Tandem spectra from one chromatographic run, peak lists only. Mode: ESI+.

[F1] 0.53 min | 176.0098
146.0094 (31), 137.0046 (6), 125.0107 (29), 116.0057 (76), 109.0274 (10), 107.0023 (11), 106.9356 (7), 104.0173 (8), 103.9896 (11), 95.0092 (100), 91.9764 (6), 89.0005 (6), 86.9948 (28), 86.0052 (39)

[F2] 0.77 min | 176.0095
164.0627 (5), 159.0791 (4), 146.0059 (10), 125.0365 (5), 125.0096 (16), 118.0022 (7), 116.0070 (32), 104.0145 (21), 96.0006 (15), 95.0095 (100), 86.9981 (5), 86.0036 (33), 77.9898 (6)

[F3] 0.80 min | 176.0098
146.0068 (15), 125.0034 (7), 117.0048 (10), 116.0068 (60), 115.9801 (9), 107.9981 (13), 106.9985 (22), 104.0142 (55), 96.0006 (38), 95.0088 (100), 87.9996 (7), 86.0042 (86), 76.9982 (14), 74.9751 (8)

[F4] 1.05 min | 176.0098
125.0129 (8), 116.0063 (16), 108.0028 (7), 104.0137 (26), 102.9921 (6), 97.0027 (6), 95.9987 (22), 95.0090 (100), 90.9636 (6), 88.9815 (9), 86.9926 (15), 86.0045 (21), 77.9913 (6), 76.9943 (12)

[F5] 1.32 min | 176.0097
156.9571 (4), 146.0083 (12), 125.0116 (7), 116.0086 (13), 106.9995 (4), 104.0152 (55), 96.0003 (9), 95.0102 (100), 86.9936 (4), 86.0042 (28), 77.9880 (10)

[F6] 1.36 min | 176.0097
146.0095 (9), 137.0007 (15), 125.0102 (28), 118.0010 (5), 116.0050 (44), 107.9911 (8), 106.9984 (23), 104.0158 (50), 97.9964 (10), 95.0083 (100), 86.0035 (46), 76.9968 (17), 69.9909 (8)

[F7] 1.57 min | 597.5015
564.9744 (9), 528.9971 (22), 528.7861 (9), 528.4956 (100), 528.4468 (27), 519.9940 (13), 519.4849 (36), 516.8972 (16), 507.5055 (9), 472.4939 (9), 451.5032 (12), 351.9034 (9), 154.9859 (11), 136.9746 (9)

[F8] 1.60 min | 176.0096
146.0027 (6), 137.0006 (4), 116.0063 (20), 104.0145 (20), 95.0093 (100), 86.0051 (10)

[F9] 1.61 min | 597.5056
565.9657 (8), 537.4916 (8), 528.4949 (100), 528.3989 (8), 520.0023 (11), 519.4907 (41), 512.5165 (7), 507.4646 (8), 498.9973 (8), 472.5062 (12), 299.9320 (7), 256.9647 (8), 183.9565 (7), 95.0112 (12)

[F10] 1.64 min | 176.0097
152.9933 (5), 146.0081 (10), 137.0032 (5), 121.8900 (4), 116.0070 (28), 111.0007 (6), 107.0002 (12), 104.0137 (39), 98.9809 (7), 95.0092 (100), 86.9927 (14), 86.0052 (34), 85.9319 (5), 76.9902 (5)

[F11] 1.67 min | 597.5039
566.9835 (13), 558.4943 (10), 537.7487 (9), 537.4906 (14), 528.4943 (100), 520.9858 (8), 520.2587 (8), 519.9800 (24), 519.4890 (20), 452.0100 (11), 442.9971 (8), 341.9058 (7), 222.9837 (8), 154.9868 (16)

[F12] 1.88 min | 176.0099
155.0078 (5), 146.0058 (23), 125.0116 (6), 116.0061 (29), 106.9999 (15), 104.0146 (42), 102.9536 (6), 96.0030 (9), 95.0088 (100), 86.9939 (23), 86.0030 (40), 77.9872 (5), 76.9986 (9), 72.9916 (8)

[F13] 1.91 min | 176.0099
157.0801 (7), 137.0034 (12), 125.0139 (19), 120.0410 (8), 116.0050 (33), 115.9817 (9), 106.9983 (16), 104.0143 (44), 102.9562 (7), 96.0021 (14), 95.0104 (100), 86.9931 (16), 86.0028 (40), 76.9964 (12)

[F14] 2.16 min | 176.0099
146.0058 (15), 116.0080 (20), 104.0159 (41), 96.0043 (8), 95.0094 (100), 86.9967 (11), 86.0033 (36), 77.9889 (8), 76.9984 (10)

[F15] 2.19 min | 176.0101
146.0065 (25), 125.0094 (14), 116.0047 (44), 107.0019 (13), 104.0161 (32), 97.9967 (7), 97.0005 (8), 96.0111 (12), 95.0082 (100), 87.9963 (7), 86.9935 (11), 86.0029 (62), 77.9877 (8), 77.0000 (28)

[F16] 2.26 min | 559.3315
463.3098 (43), 446.3049 (14), 445.2972 (100), 427.2852 (36), 409.2768 (13), 359.2239 (25), 357.2435 (9), 341.2142 (10), 339.2307 (7), 301.1839 (14), 173.0987 (16), 155.0722 (8), 137.0605 (8), 123.0863 (8)

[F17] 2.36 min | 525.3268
448.3126 (12), 447.3114 (100), 430.3073 (30), 429.2996 (99), 411.2876 (35), 331.2288 (37), 304.1992 (13), 303.1963 (64), 302.1876 (30), 301.1812 (75), 285.1855 (19), 145.1029 (13), 109.1025 (13), 99.0793 (13)

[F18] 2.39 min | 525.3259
448.3213 (21), 447.3120 (100), 429.2979 (99), 411.2934 (40), 331.2348 (38), 329.8041 (17), 304.1974 (17), 303.2009 (35), 301.1820 (16), 285.1771 (22), 189.0889 (18), 185.1345 (20), 147.0820 (19), 109.1029 (27)

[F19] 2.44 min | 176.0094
146.0062 (7), 125.0102 (13), 116.0065 (36), 104.0151 (27), 95.9950 (6), 95.0093 (100), 86.0041 (48), 76.9958 (5)

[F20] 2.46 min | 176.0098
146.0070 (16), 137.0023 (6), 125.0115 (15), 118.9979 (5), 116.0047 (12), 107.9938 (5), 104.0168 (34), 95.9965 (7), 95.0088 (100), 86.9953 (18), 86.0040 (29), 85.9886 (6), 77.9971 (4), 76.9981 (6)

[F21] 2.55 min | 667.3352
650.3307 (20), 649.3265 (100), 195.1393 (34), 181.1242 (73), 163.1125 (23), 137.0976 (10), 135.1167 (14), 121.1022 (17), 119.0882 (12), 111.0437 (13), 99.0818 (21), 97.0655 (18), 93.0701 (12), 85.0287 (11)

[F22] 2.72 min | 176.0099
147.0055 (10), 146.0069 (12), 137.0056 (8), 125.0121 (48), 118.0033 (9), 116.0070 (62), 107.0010 (9), 104.0147 (77), 96.0027 (19), 95.0078 (100), 86.9950 (18), 86.0039 (42), 79.0250 (9), 69.9882 (8)

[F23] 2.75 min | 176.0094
146.0066 (6), 125.0097 (11), 116.0050 (19), 104.0136 (21), 95.9968 (10), 95.0726 (5), 95.0094 (100), 87.9940 (7), 86.0053 (19), 76.9981 (8)

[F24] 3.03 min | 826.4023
422.2196 (14), 405.1901 (6), 346.1737 (13), 345.1703 (77), 205.1227 (7), 163.0750 (13), 154.0589 (9), 153.0553 (100), 149.0603 (9), 123.0438 (33)

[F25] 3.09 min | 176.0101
146.0060 (15), 125.0088 (13), 117.0553 (5), 116.0059 (67), 105.0049 (6), 104.0149 (33), 99.0046 (5), 97.9955 (6), 95.0089 (100), 87.9919 (8), 86.9922 (17), 86.0040 (39), 77.9894 (5), 76.9995 (7)

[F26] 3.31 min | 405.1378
328.1269 (10), 327.1237 (100), 286.0776 (5), 285.0778 (27), 273.0768 (11), 271.0974 (20), 271.0619 (5), 257.0819 (7), 243.1012 (27), 215.0731 (6), 189.0575 (9), 151.0395 (16), 83.0127 (5), 79.0218 (23)

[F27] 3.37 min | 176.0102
125.0080 (17), 119.0087 (12), 116.0060 (39), 115.9802 (13), 104.0154 (53), 99.9757 (10), 96.0092 (10), 95.0096 (100), 87.9290 (11), 86.9919 (9), 86.0039 (49), 78.9921 (10), 76.9999 (11), 76.9857 (9)

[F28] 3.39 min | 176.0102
146.0116 (8), 137.0008 (4), 120.0040 (4), 116.0060 (57), 109.9860 (6), 107.0039 (5), 105.0131 (6), 104.0145 (28), 97.0040 (4), 95.9986 (4), 95.0095 (100), 86.0043 (26), 77.9886 (5), 77.0001 (10)

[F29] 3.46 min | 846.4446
432.2418 (4), 416.2197 (16), 415.2112 (70), 281.1402 (17), 147.0686 (9), 136.0880 (6), 135.0806 (61), 133.0662 (9), 120.0904 (10), 119.0863 (100), 111.0451 (7), 107.0853 (13)

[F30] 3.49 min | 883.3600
355.1546 (7), 344.1566 (4), 343.1549 (31), 341.1357 (6), 203.1072 (44), 179.0712 (16), 163.0756 (7), 154.0584 (12), 153.0547 (100), 149.0595 (4), 123.0437 (13)

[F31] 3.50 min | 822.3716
355.1560 (13), 343.1560 (37), 341.1412 (20), 231.1012 (6), 203.1069 (35), 201.0905 (12), 187.0744 (6), 179.0707 (23), 177.0884 (9), 163.0748 (14), 154.0603 (8), 153.0555 (100), 149.0612 (8), 123.0439 (18)

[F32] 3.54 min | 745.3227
745.3200 (100), 686.3143 (22), 685.2975 (77), 553.2043 (82), 493.1851 (68), 341.1385 (82), 201.0907 (51), 179.0716 (40), 177.0934 (32), 167.0342 (37), 163.0748 (27), 155.0871 (23), 153.0568 (40), 123.0434 (96)

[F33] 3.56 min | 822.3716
746.3281 (35), 745.3236 (100), 686.3089 (19), 685.3016 (61), 554.2145 (11), 553.2072 (29), 493.1866 (20), 341.1393 (36), 201.0910 (11), 179.0713 (12), 167.0339 (13), 153.0545 (46), 149.0607 (10), 123.0442 (19)

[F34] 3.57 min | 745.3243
745.3178 (100), 686.3013 (48), 685.2987 (98), 553.2061 (77), 493.1888 (28), 341.1390 (83), 201.0932 (41), 183.0829 (39), 179.0704 (26), 177.0891 (74), 167.0349 (24), 163.0753 (23), 153.0537 (55), 123.0450 (41)

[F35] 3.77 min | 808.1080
398.0467 (10), 397.0434 (100), 396.0482 (25), 395.0449 (77), 361.0655 (6), 359.0673 (8), 340.9998 (10), 339.0195 (9), 331.0758 (7), 316.0522 (7), 303.0785 (15), 303.0442 (6), 275.0841 (7), 275.0464 (6)

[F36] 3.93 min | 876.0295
432.9961 (12), 432.0039 (9), 431.0035 (100), 430.0109 (20), 429.0080 (88), 395.0287 (8), 393.0352 (13), 376.9565 (11), 374.9699 (11), 372.9783 (7), 339.0426 (8), 337.0354 (12), 309.0058 (9), 83.0118 (8)

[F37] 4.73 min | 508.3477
431.3348 (5), 430.3341 (16), 167.0906 (8), 166.0866 (52), 121.0845 (5), 120.0809 (100)

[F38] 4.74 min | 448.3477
370.3323 (31), 324.3216 (7), 255.0877 (5), 228.0819 (13), 221.2345 (17), 133.1079 (21), 132.1028 (100), 103.0551 (9), 86.0973 (59), 81.0697 (9)

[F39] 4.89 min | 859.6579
431.3361 (9), 430.3318 (44), 370.3124 (5), 181.1043 (6), 180.1024 (76), 121.0862 (5), 120.0812 (100)

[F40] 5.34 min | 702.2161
445.1195 (18), 429.0884 (30), 372.1007 (18), 371.0979 (53), 359.0273 (48), 356.0738 (30), 355.0688 (90), 303.0244 (18), 299.0609 (91), 285.0094 (65), 225.0429 (100), 223.0629 (50), 149.0457 (33), 73.0470 (22)

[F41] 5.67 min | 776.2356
445.1213 (30), 429.0879 (33), 372.0995 (19), 371.1022 (72), 359.0296 (57), 356.0772 (22), 355.0717 (88), 300.0657 (38), 299.0623 (100), 297.0842 (22), 285.0106 (54), 225.0441 (62), 223.0627 (50), 73.0478 (26)

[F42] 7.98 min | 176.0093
146.0075 (8), 125.0101 (17), 116.0064 (29), 109.9929 (6), 107.0003 (8), 105.0127 (7), 104.0147 (34), 95.9983 (5), 95.0090 (100), 86.9911 (5), 86.0044 (38), 76.9972 (6)

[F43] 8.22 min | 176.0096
146.0054 (17), 117.0134 (7), 116.0057 (40), 109.9891 (7), 108.9950 (12), 104.0156 (63), 97.0038 (10), 96.0023 (13), 95.0075 (100), 86.9945 (19), 86.0039 (29), 77.9884 (13), 76.9929 (12), 70.9815 (6)

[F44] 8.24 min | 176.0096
120.0002 (7), 116.0065 (35), 107.0003 (15), 104.0145 (55), 96.9340 (5), 96.0039 (11), 95.0084 (100), 86.9936 (14), 86.0232 (7), 86.0034 (44), 81.0932 (7), 78.0119 (5), 77.9868 (6), 76.9983 (9)

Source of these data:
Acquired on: Maxis II HD Bruker q-TOF
Preparation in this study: Pooled pure compounds per plate column, analysed by LC-ESI-MS/MS on a Maxis II HD Bruker q-TOF in positive mode with one LC method.
Study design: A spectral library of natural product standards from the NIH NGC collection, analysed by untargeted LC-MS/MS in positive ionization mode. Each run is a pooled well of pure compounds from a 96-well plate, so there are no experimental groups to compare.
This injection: run type: standard; material: methyl 2-[(2-hydroxy-3-methylbutanoyl)amino]-3-methylbutanoate
Project: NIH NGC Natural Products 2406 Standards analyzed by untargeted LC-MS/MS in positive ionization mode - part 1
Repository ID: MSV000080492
